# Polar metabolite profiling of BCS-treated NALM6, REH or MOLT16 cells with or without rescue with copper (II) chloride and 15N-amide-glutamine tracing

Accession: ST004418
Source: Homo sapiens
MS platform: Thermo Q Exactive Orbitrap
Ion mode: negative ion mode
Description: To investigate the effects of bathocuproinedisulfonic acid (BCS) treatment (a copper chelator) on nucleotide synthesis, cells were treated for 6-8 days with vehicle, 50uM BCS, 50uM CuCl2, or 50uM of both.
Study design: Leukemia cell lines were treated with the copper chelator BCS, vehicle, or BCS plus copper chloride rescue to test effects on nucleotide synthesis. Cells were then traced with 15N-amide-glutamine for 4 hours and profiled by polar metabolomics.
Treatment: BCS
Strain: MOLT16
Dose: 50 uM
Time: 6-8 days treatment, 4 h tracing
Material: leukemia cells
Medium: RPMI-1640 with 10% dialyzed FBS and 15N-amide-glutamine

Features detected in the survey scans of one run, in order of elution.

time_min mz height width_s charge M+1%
10.08 102.020 1.8e5 6 - -
10.08 142.016 1.8e5 7 - -
10.08 129.040 1.6e5 6 - -
10.08 471.027 1.5e5 10 - -
10.08 139.025 1.5e5 12 - -
10.08 391.089 1.4e5 12 - -
10.10 346.057 2.1e5 12 - -
10.10 218.031 1.8e6 25 - -
10.10 154.016 7.8e5 26 - -
10.10 191.029 7.1e5 10 - -
10.10 74.025 6.6e5 29 - -
10.10 407.028 6.0e5 10 - -
10.10 136.042 4.2e5 7 - -
10.10 294.994 3.4e5 8 - -
10.10 265.057 3.1e5 12 - -
10.10 134.049 2.7e5 9 - -
10.10 283.265 2.6e5 17 - -
10.10 172.959 2.5e5 10 - -
10.10 96.978 2.4e5 6 - -
10.10 96.960 2.2e5 7 - -
10.10 436.055 2.2e5 13 - -
10.10 106.997 2.1e5 6 - -
10.10 418.044 2.1e5 10 - -
10.10 313.005 1.7e5 11 - -
10.10 424.055 1.5e5 14 - -
10.10 380.052 1.5e5 14 - -
10.10 394.992 1.5e5 9 - -
10.10 170.011 1.4e5 19 - -
10.10 256.237 1.3e5 16 - -
10.13 425.038 7.6e5 8 - -
10.13 339.057 6.6e5 10 - -
10.13 200.999 5.5e5 12 - -
10.13 392.052 5.4e5 12 - -
10.13 337.042 3.9e5 8 - -
10.13 406.032 2.8e5 8 - -
10.13 242.177 2.7e5 8 - -
10.13 323.029 2.7e5 9 - -
10.13 156.014 2.2e5 15 - -
10.13 245.031 2.1e5 7 - -
10.13 428.015 1.8e5 9 - -
